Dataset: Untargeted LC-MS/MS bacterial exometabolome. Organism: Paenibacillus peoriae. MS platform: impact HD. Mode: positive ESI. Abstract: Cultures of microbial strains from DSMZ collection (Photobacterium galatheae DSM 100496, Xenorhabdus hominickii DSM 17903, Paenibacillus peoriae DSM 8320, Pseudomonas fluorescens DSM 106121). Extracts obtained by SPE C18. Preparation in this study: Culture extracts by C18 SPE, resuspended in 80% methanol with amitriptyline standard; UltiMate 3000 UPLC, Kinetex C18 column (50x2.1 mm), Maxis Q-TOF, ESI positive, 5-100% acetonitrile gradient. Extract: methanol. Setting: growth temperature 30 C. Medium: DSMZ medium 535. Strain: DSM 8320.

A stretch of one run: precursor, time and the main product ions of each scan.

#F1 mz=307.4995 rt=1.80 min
MZ,INTENSITY %
70.0128,48
83.9954,44
84.0320,33
86.0482,62
110.0283,86
129.0635,100
130.0108,40
155.0586,26
222.0981,27
231.1004,64
240.1107,38
266.1051,26
266.1400,17
293.2031,15

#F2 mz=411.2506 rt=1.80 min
MZ,INTENSITY %
70.0127,10
72.0289,4
116.0290,16
171.1172,12
213.0974,100
214.1005,11

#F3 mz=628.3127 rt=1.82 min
MZ,INTENSITY %
104.0090,15
129.0639,9
147.0771,15
226.1304,13
238.0961,5
244.1431,100
245.1459,14
314.1012,37
315.1044,6
315.1872,11
385.1446,6
628.3126,83

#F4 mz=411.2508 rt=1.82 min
MZ,INTENSITY %
70.0126,10
72.0288,4
116.0292,18
171.1174,12
213.0975,100
214.1004,11

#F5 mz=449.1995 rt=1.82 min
MZ,INTENSITY %
104.0091,61
116.0292,65
129.0628,15
130.0472,56
141.0286,21
157.0632,28
175.0764,68
185.0620,100
197.0994,10
199.0797,10
203.0753,58
205.0736,10
247.0889,35
316.1158,13

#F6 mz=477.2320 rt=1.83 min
MZ,INTENSITY %
70.0129,12
123.9990,6
150.0201,31
151.0274,36
157.0633,35
168.0337,26
181.0676,5
185.0614,6
214.0273,27
217.0914,7
229.1306,100
230.1327,13
249.0687,18
261.1025,6

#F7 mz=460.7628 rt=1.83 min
MZ,INTENSITY %
86.0488,28
110.0286,34
129.0637,29
147.0410,42
156.0429,27
199.1524,22
215.1128,22
217.0930,78
235.0959,22
244.1070,100
253.1083,38
261.1030,39
262.1061,31
360.6753,35

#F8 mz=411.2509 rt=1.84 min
MZ,INTENSITY %
70.0129,11
72.0289,5
116.0292,17
171.1174,11
213.0974,100
214.1003,11

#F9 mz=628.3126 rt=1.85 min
MZ,INTENSITY %
104.0088,16
129.0636,7
147.0772,13
226.1305,14
238.0958,5
244.1431,100
245.1461,14
314.1010,33
315.1031,6
315.1865,12
385.1441,6
628.3126,84

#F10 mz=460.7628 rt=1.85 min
MZ,INTENSITY %
86.0481,27
110.0284,28
116.0292,27
129.0631,38
147.0410,36
156.0426,24
197.0998,30
217.0928,60
244.1065,100
253.1081,34
261.1020,55
262.1055,42
360.6762,53
361.1774,19

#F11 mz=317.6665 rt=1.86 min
MZ,INTENSITY %
70.0131,17
84.0322,13
110.0283,14
119.0080,17
129.0631,88
130.0110,20
136.0381,100
147.0405,23
173.0971,11
210.1336,10
227.0788,36
244.1067,50
256.1439,19
292.1482,20

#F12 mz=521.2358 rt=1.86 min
MZ,INTENSITY %
136.0380,12
155.0471,4
261.1028,100
262.1060,17

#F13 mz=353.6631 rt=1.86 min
MZ,INTENSITY %
84.0320,19
86.0482,27
104.0085,31
127.0471,100
129.0628,33
130.0473,35
147.0769,68
175.0591,44
201.0952,26
233.0712,20
245.0545,27
260.1767,45
329.0648,29
331.1025,38

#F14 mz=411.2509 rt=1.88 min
MZ,INTENSITY %
70.0128,11
72.0290,4
116.0291,16
171.1174,12
213.0974,100
214.1004,12

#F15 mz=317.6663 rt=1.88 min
MZ,INTENSITY %
70.0128,15
84.0322,14
119.0084,14
129.0633,78
130.0110,18
136.0380,100
137.0414,9
147.0085,9
147.0405,25
210.1344,12
227.0786,34
244.1063,49
256.1443,20
292.1477,22

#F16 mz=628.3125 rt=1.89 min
MZ,INTENSITY %
104.0090,15
129.0632,9
147.0771,15
226.1310,13
238.0959,5
244.1429,100
245.1461,14
314.1008,33
315.1042,6
315.1867,13
385.1423,6
628.3125,81

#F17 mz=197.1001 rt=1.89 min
MZ,INTENSITY %
70.0127,31
72.0288,8
98.0144,16
100.0311,10
110.0283,20
124.0719,33
132.9197,8
141.1023,13
150.9339,12
153.0309,14
154.0392,100
155.0435,9
169.1018,31
197.1001,37

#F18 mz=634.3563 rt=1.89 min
MZ,INTENSITY %
129.0633,16
147.0407,13
244.1068,100
245.1097,13
256.1443,10
292.1478,16
333.0388,6
343.1841,11
375.0530,6
391.2234,19
392.2256,5
634.3568,15

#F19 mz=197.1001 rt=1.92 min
MZ,INTENSITY %
70.0128,29
72.0292,12
98.0146,19
100.0304,10
110.0281,11
124.0722,37
132.9198,7
141.1022,12
150.9331,8
153.0314,16
154.0394,100
155.0434,9
169.1019,27
197.1006,43

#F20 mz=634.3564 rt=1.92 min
MZ,INTENSITY %
129.0633,16
147.0405,15
244.1067,100
245.1102,13
256.1442,12
292.1478,17
343.1835,10
391.2234,19
392.2263,4
634.3563,16

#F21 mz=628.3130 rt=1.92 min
MZ,INTENSITY %
104.0089,14
129.0632,9
147.0771,14
226.1309,13
238.0953,6
244.1096,5
244.1430,100
245.1465,13
314.1010,34
315.1032,5
315.1876,11
360.6748,4
385.1428,6
628.3127,80

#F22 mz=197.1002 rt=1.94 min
MZ,INTENSITY %
70.0128,34
72.0289,8
98.0147,19
100.0307,10
110.0277,9
124.0723,38
137.0342,5
141.1017,14
150.9329,6
153.0312,15
154.0390,100
155.0439,9
169.1016,29
197.1001,46

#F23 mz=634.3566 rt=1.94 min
MZ,INTENSITY %
129.0630,16
147.0407,14
244.1068,100
245.1097,12
256.1447,11
292.1477,18
343.1837,10
391.2233,18
392.2271,4
634.3567,16

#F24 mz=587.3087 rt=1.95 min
MZ,INTENSITY %
70.0130,5
84.0323,6
129.0634,14
217.0927,100
218.0961,11
244.1078,8
329.1331,5
360.6755,8
460.7642,6
465.2510,5
486.2242,5
587.3090,29

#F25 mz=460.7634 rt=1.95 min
MZ,INTENSITY %
70.0128,6
110.0286,24
116.0293,42
129.0635,19
147.0406,8
197.1005,10
244.1064,18
261.1023,17
262.1058,20
289.1409,18
360.6761,100
361.1774,38
361.6782,9
450.2283,7

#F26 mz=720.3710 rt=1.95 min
MZ,INTENSITY %
110.0281,11
129.0632,12
217.0930,17
235.0959,14
253.1083,33
450.2280,14
468.2390,13
577.3074,31
578.3113,9
587.3087,8
605.3044,47
606.3060,16
623.3162,10
720.3705,100

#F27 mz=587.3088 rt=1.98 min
MZ,INTENSITY %
70.0126,4
84.0319,9
129.0633,12
217.0928,100
218.0957,12
244.1072,7
329.1342,4
422.7028,4
465.2520,7
471.2325,5
486.2260,5
587.3094,26

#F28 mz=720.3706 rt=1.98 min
MZ,INTENSITY %
110.0286,11
129.0632,10
156.0428,6
217.0932,10
235.0956,11
253.1077,28
450.2285,14
468.2391,13
577.3077,29
578.3094,10
605.3043,48
606.3069,15
623.3155,15
720.3702,100

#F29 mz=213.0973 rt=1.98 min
MZ,INTENSITY %
70.0132,55
83.0111,18
84.0327,12
90.9016,13
92.9982,18
110.0289,100
116.0295,11
132.9200,81
142.9200,18
148.9364,10
150.9336,94
156.0411,20
162.0698,10
168.9467,18

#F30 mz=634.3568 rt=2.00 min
MZ,INTENSITY %
129.0634,15
147.0408,12
227.0789,4
244.1069,100
245.1098,13
256.1447,11
292.1478,17
343.1841,10
391.2237,18
392.2267,5
634.3577,16

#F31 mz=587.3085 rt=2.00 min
MZ,INTENSITY %
70.0127,6
84.0321,8
129.0635,13
203.0760,4
217.0926,100
218.0957,13
244.1063,6
329.1354,5
465.2495,6
486.2248,5
587.3084,28

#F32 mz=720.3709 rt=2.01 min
MZ,INTENSITY %
110.0285,13
129.0629,10
156.0434,7
217.0916,7
235.0954,14
253.1071,28
450.2274,14
468.2391,13
577.3070,33
578.3113,9
605.3035,49
606.3065,18
623.3156,12
720.3712,100

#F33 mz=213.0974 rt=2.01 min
MZ,INTENSITY %
70.0122,48
83.0117,22
84.0312,12
86.0476,10
90.9005,13
92.9983,10
110.0290,89
116.0301,14
130.9237,17
132.9199,64
142.9190,11
150.9340,100
156.0435,14
168.9491,16

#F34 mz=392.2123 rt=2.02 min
MZ,INTENSITY %
70.0129,8
84.0325,11
110.0288,7
112.0695,10
129.0635,14
136.0486,15
197.1003,100
198.1029,11
217.0928,9
234.0998,43
235.1023,8
244.1068,10
249.1492,38
277.1472,9

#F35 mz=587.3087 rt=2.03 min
MZ,INTENSITY %
70.0127,5
84.0326,9
129.0636,14
203.0757,6
217.0928,100
218.0956,9
244.1055,6
329.1354,4
422.7058,4
465.2500,6
486.2250,5
587.3096,26

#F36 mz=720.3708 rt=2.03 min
MZ,INTENSITY %
110.0290,14
129.0629,10
156.0430,6
235.0959,15
253.1081,28
440.2426,7
450.2263,13
468.2401,13
577.3080,33
578.3105,11
605.3040,51
606.3060,19
623.3149,14
720.3704,100

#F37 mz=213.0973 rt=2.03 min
MZ,INTENSITY %
70.0126,49
72.8856,10
83.0124,14
84.0323,12
90.9004,11
92.9974,13
110.0284,100
116.0297,10
132.9207,33
142.9180,15
148.9395,9
150.9334,48
156.0419,16
168.9488,9

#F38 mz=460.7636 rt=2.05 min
MZ,INTENSITY %
70.0130,10
86.0486,13
110.0286,25
116.0292,43
129.0634,25
147.0405,12
203.0754,26
217.0929,13
244.1070,29
261.1034,8
289.1406,19
360.6754,100
361.1768,40
361.6783,9

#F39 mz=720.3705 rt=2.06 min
MZ,INTENSITY %
110.0286,16
129.0635,11
156.0421,9
235.0954,17
253.1081,34
331.1472,12
450.2266,15
468.2390,14
577.3080,37
578.3109,11
605.3037,54
606.3065,19
623.3155,12
720.3708,100

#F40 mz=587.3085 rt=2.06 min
MZ,INTENSITY %
70.0127,5
84.0320,10
86.0484,4
129.0633,13
203.0755,8
217.0928,100
218.0961,10
244.1059,7
373.1620,4
458.2369,4
465.2502,7
471.2339,5
486.2274,6
587.3088,26

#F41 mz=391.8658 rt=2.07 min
MZ,INTENSITY %
70.0127,21
84.0323,39
86.0484,36
110.0290,19
112.0692,19
129.0633,66
136.0487,34
171.0813,36
197.1003,25
217.0929,29
234.1001,100
244.1066,30
249.1489,83
277.1478,18

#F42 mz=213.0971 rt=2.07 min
MZ,INTENSITY %
70.0127,42
83.0120,17
84.0322,17
86.0478,8
90.9027,7
92.9982,14
110.0286,100
116.0290,6
130.9241,8
132.9199,42
142.9171,8
150.9331,58
156.0429,12
168.9445,9

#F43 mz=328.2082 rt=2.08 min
MZ,INTENSITY %
70.0128,15
72.0290,27
84.0324,4
86.0483,100
87.0523,7
110.0283,7
116.0292,96
117.0336,4
120.0398,30
129.0634,8
185.1354,92
186.1374,6
213.1347,7
229.1316,15

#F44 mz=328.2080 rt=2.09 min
MZ,INTENSITY %
70.0130,15
72.0290,31
86.0482,100
87.0518,7
110.0287,6
116.0290,92
117.0332,5
120.0400,19
129.0634,5
185.1351,78
186.1385,7
213.1338,6
229.1308,14

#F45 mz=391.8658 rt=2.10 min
MZ,INTENSITY %
70.0126,26
84.0323,61
86.0482,42
110.0285,23
112.0698,21
129.0631,77
136.0490,36
157.0638,19
171.0810,42
197.1006,25
217.0929,40
234.1003,100
244.1066,33
249.1490,85

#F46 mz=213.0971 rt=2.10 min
MZ,INTENSITY %
70.0124,38
72.8857,10
83.0117,13
84.0322,21
90.9003,11
92.9979,15
95.0140,10
110.0275,100
116.0294,9
132.9205,40
142.9175,10
150.9333,50
156.0423,11
168.9477,13

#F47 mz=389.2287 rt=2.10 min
MZ,INTENSITY %
70.0127,29
84.0321,56
86.0484,51
110.0281,24
112.0698,17
129.0634,100
136.0485,30
157.0630,18
171.0811,40
217.0926,20
234.1009,45
244.1063,20
249.1486,40
258.1238,17

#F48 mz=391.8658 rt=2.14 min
MZ,INTENSITY %
70.0131,40
84.0324,46
86.0485,33
110.0285,100
129.0630,62
130.0113,40
148.0249,34
217.0928,31
223.1303,83
234.1001,76
244.1068,31
249.1487,61
251.1276,35
361.1859,32

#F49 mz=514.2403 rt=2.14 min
MZ,INTENSITY %
70.0124,9
110.0282,6
129.0627,5
140.0455,7
158.0585,8
167.0488,17
175.0881,13
212.1133,5
230.1256,5
244.1072,14
255.1239,61
256.1258,9
272.1519,8
514.2404,100

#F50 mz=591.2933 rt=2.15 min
MZ,INTENSITY %
110.0285,22
157.0636,12
185.0625,22
223.1306,40
235.0691,24
251.1283,27
332.1308,100
333.1342,15
361.1859,13
376.1798,10
411.7184,13
424.7090,27
425.2101,13
591.2939,77

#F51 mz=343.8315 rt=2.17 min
MZ,INTENSITY %
70.0130,30
84.0322,39
86.0486,13
110.0284,100
120.0403,18
129.0634,46
130.0480,18
147.0771,22
217.1034,17
240.1052,16
244.1427,50
266.1408,13
288.1333,16
341.1677,16

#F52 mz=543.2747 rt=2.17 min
MZ,INTENSITY %
70.0125,17
86.0483,16
115.0449,17
143.0811,14
198.0953,28
226.0940,62
244.1066,40
258.0879,34
259.0721,33
276.1000,29
356.1325,25
373.1605,100
374.1642,19
541.3441,28

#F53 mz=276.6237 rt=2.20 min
MZ,INTENSITY %
82.0159,6
83.9959,6
86.0480,8
110.0281,100
111.0320,7
128.0312,6
139.0495,9
143.0820,6
156.0415,6
167.0494,15
169.1013,12
185.0624,12
213.0610,7
227.0897,20

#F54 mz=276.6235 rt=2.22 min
MZ,INTENSITY %
82.0161,8
83.9957,7
86.0485,7
110.0282,100
111.0311,6
120.0406,6
128.0315,7
129.0629,6
139.0500,8
167.0484,15
169.1016,12
185.0629,10
213.0621,7
227.0897,18

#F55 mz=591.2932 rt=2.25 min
MZ,INTENSITY %
110.0287,25
157.0632,12
185.0623,25
223.1303,43
235.0691,27
251.1286,28
332.1307,100
333.1346,17
361.1845,14
376.1797,11
411.7188,12
424.7089,27
425.2101,12
591.2934,68

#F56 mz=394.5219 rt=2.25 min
MZ,INTENSITY %
70.0129,28
83.9958,29
102.0104,27
110.0285,100
129.0632,28
130.0112,41
148.0248,46
178.1034,31
223.1303,91
234.1004,23
249.1488,20
251.1285,47
361.1860,35
376.1810,27

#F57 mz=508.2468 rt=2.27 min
MZ,INTENSITY %
86.0482,10
110.0285,100
111.0315,6
156.0426,6
209.0768,9
227.0894,55
228.0929,7
391.1983,30
392.2010,8
419.1951,18
420.1973,4
437.2051,5
508.2469,49

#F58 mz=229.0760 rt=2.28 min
MZ,INTENSITY %
70.0130,13
83.9957,9
84.0318,4
86.0117,7
125.0312,100
126.0350,7
153.0317,4
153.0681,28
158.0618,7
181.0669,56
182.0706,6
227.1145,7

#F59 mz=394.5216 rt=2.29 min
MZ,INTENSITY %
70.0127,30
83.9959,31
84.0323,27
86.0481,17
102.0104,28
110.0286,100
129.0634,38
130.0112,41
148.0247,40
178.1030,27
223.1304,93
251.1287,43
361.1855,24
376.1795,23

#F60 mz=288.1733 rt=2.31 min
MZ,INTENSITY %
70.0129,14
72.0291,10
84.0322,13
86.0483,100
110.0282,9
118.0453,21
120.0398,10
129.0632,48
143.0817,10
155.0842,6
162.0583,31
175.0770,19
187.0786,9
233.1048,6

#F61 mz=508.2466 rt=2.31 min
MZ,INTENSITY %
86.0483,11
110.0286,100
111.0314,6
156.0428,6
166.0284,5
209.0767,10
227.0895,60
228.0928,7
391.1989,34
392.2018,9
419.1952,21
420.1980,5
437.2063,6
508.2472,55

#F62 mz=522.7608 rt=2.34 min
MZ,INTENSITY %
70.0127,20
86.0483,42
129.0635,23
131.0793,20
148.0250,31
157.0635,21
185.0623,31
235.0689,39
240.1111,23
242.1268,24
332.1307,100
341.2044,47
373.1610,21
472.2340,29

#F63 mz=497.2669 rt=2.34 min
MZ,INTENSITY %
70.0129,10
86.0480,5
110.0283,5
127.0473,31
129.0630,5
133.0221,7
136.0384,5
155.0473,55
156.0497,6
213.0606,15
230.0896,100
231.0925,13

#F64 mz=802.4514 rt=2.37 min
MZ,INTENSITY %
147.0406,4
244.1068,88
245.1099,11
261.1029,7
299.1907,11
396.2502,5
407.1831,6
504.2411,39
505.2443,11
531.3259,6
559.3218,22
560.3248,7
603.3135,5
802.4520,100

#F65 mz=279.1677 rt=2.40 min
MZ,INTENSITY %
70.0128,11
83.9957,4
84.0323,22
86.0483,13
116.0291,38
120.0393,5
129.0634,100
130.0665,7
183.1192,5
210.1336,7
212.1132,8
230.1259,22
256.1447,15

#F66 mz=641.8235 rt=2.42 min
MZ,INTENSITY %
217.0928,35
235.0958,7
269.0867,18
314.1553,100
315.1582,17
363.1654,11
380.1613,18
380.6623,8
397.1556,16
485.2357,12
485.7371,7
573.3130,9
631.2782,6
641.8240,22

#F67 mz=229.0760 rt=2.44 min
MZ,INTENSITY %
70.0129,4
125.0312,45
153.0679,11
181.0669,100
182.0702,8

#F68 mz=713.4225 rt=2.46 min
MZ,INTENSITY %
129.0634,7
198.0960,10
226.0941,66
227.0972,8
339.1889,26
340.1919,5
371.1805,5
389.1920,6
469.2242,8
486.2509,100
487.2539,25
488.2572,4
585.3237,5
713.4229,87

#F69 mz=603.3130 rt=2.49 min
MZ,INTENSITY %
70.0126,9
136.0393,10
147.0408,15
169.1012,14
197.1001,22
217.0930,8
233.1048,9
244.1066,100
245.1072,12
261.1026,6
332.1310,6
407.1836,10
504.2416,7
603.3140,24

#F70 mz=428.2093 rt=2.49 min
MZ,INTENSITY %
70.0129,47
110.0284,53
155.0833,36
169.1017,42
183.1186,36
197.1004,100
217.0928,69
266.1045,38
269.0867,79
302.1291,41
363.1659,38
380.1605,82
380.6623,39
397.1550,59

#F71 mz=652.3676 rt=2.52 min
MZ,INTENSITY %
208.0813,12
217.0929,29
226.0941,6
244.1069,27
314.1554,100
315.1584,16
321.1772,9
322.1620,13
339.1891,20
504.2407,5
631.3251,6
634.3572,21
635.3575,9
652.3680,20

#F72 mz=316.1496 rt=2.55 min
MZ,INTENSITY %
70.0129,15
104.0091,4
112.0446,8
129.0637,5
157.0743,4
183.0940,11
195.0483,4
200.1228,18
213.0612,13
227.0897,8
229.1309,8
255.0877,10
272.1158,100
273.1188,12

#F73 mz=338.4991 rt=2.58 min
MZ,INTENSITY %
70.0129,32
84.0324,18
110.0285,100
120.0402,26
129.0634,37
130.0479,20
143.0815,13
147.0773,36
217.1076,21
226.1038,11
226.1296,12
244.1071,13
244.1432,81
266.1411,19

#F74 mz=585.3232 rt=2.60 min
MZ,INTENSITY %
70.0127,11
86.0482,18
131.0793,21
199.0799,35
225.0980,9
226.0952,12
227.0784,54
229.0941,25
242.1272,17
244.1063,18
247.1063,10
314.1551,8
344.1681,100
345.1711,19

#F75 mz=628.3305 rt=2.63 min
MZ,INTENSITY %
70.0128,6
155.0473,20
186.0941,21
187.0417,8
243.1115,14
244.1080,10
245.0913,11
256.1078,7
284.1055,45
285.1084,7
302.1192,8
318.1507,7
415.2099,100
416.2131,23

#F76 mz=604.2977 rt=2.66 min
MZ,INTENSITY %
70.0131,22
136.0382,64
169.1015,48
197.1005,60
217.0936,22
227.0784,77
233.1048,69
245.0916,50
261.1027,100
326.1565,81
360.1799,40
441.2277,27
489.2296,71
604.2981,52

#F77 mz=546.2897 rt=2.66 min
MZ,INTENSITY %
70.0128,10
116.0292,13
136.0381,13
143.0816,12
171.0810,7
227.0781,7
233.1049,100
234.1082,16
261.1028,53
262.1060,9
268.1460,6
279.1151,20
376.1757,21
377.1786,5

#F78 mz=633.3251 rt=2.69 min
MZ,INTENSITY %
83.9958,10
101.0264,34
120.0402,31
148.0249,11
181.0671,9
209.0657,14
233.1413,55
244.1075,11
245.0913,100
246.0945,13
261.1396,28
341.1686,18
355.1489,28
389.2086,28

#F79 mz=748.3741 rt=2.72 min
MZ,INTENSITY %
217.1080,21
226.1309,10
233.0719,12
244.1073,10
244.1433,100
245.1065,14
245.1460,12
261.0698,24
358.1313,13
391.2234,7
488.2820,41
489.2847,12
730.3633,8
748.3743,88

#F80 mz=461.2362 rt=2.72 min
MZ,INTENSITY %
70.0127,13
101.0265,5
104.0087,4
157.0632,43
205.0737,23
229.1307,100
230.1340,13

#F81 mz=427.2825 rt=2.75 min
MZ,INTENSITY %
70.0128,14
72.0289,5
86.0483,9
169.1015,9
183.1192,4
185.1351,13
211.1176,5
215.1133,100
216.1166,12

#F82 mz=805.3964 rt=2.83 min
MZ,INTENSITY %
120.0401,4
203.0937,4
226.0944,5
231.0920,8
245.1063,4
323.1563,8
331.1463,15
428.2058,100
429.2088,22
430.2180,7
527.2787,52
528.2817,15
575.2808,12
805.3965,15

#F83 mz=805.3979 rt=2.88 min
MZ,INTENSITY %
203.0941,5
226.0942,6
231.0927,8
245.1059,4
323.1566,7
331.1472,15
428.2063,100
429.2096,22
430.2175,7
527.2798,45
528.2825,12
575.2816,12
805.3989,14

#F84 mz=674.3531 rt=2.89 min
MZ,INTENSITY %
70.0129,15
120.0403,24
203.0760,13
211.1185,12
217.1081,61
226.0946,28
245.1055,51
323.1568,11
430.2225,44
431.2240,11
527.2797,100
528.2823,27
576.3506,11
674.3538,64

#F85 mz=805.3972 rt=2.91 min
MZ,INTENSITY %
203.0937,4
226.0941,5
231.0927,8
245.1062,4
323.1562,7
331.1466,15
404.1547,4
428.2061,100
429.2091,23
430.2175,7
527.2794,48
528.2823,14
575.2812,12
805.3974,14

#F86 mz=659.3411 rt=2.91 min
MZ,INTENSITY %
70.0129,8
171.0807,4
217.1071,24
229.1307,15
245.0915,100
246.0953,13
268.1457,10
284.1420,6
314.1551,15
392.1717,7
461.2332,8
489.2296,17
490.2336,5
657.3304,7

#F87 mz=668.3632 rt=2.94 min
MZ,INTENSITY %
167.0493,6
184.0782,11
195.0479,5
201.0960,10
212.0768,57
213.0794,6
229.1306,100
230.1337,13
309.1313,7
326.1565,7
343.1837,9
423.2157,5
440.2427,48
441.2461,12

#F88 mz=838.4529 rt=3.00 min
MZ,INTENSITY %
183.1193,9
230.0895,28
245.1060,12
252.1127,12
337.2096,51
338.2126,10
365.2064,62
366.2096,13
581.3436,8
594.3240,100
595.3265,32
609.3393,27
610.3423,10
838.4526,90

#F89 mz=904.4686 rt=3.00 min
MZ,INTENSITY %
231.0923,6
323.1561,6
404.1547,4
428.2061,10
430.2216,8
527.2794,100
528.2819,27
529.2847,5
674.3531,14
675.3565,6
904.4683,21

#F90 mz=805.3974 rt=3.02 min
MZ,INTENSITY %
203.0942,5
226.0945,4
231.0925,8
245.1057,4
323.1569,6
331.1469,15
428.2063,100
429.2095,22
430.2160,5
527.2796,26
528.2814,7
575.2820,11
805.3976,12

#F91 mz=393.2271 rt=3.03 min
MZ,INTENSITY %
70.0129,36
120.0402,17
127.0477,11
155.0476,14
217.1080,14
229.1310,100
230.1344,13
239.1277,55
242.1019,14
256.1561,22
265.1462,27
285.1852,13
296.1547,17
313.1831,36
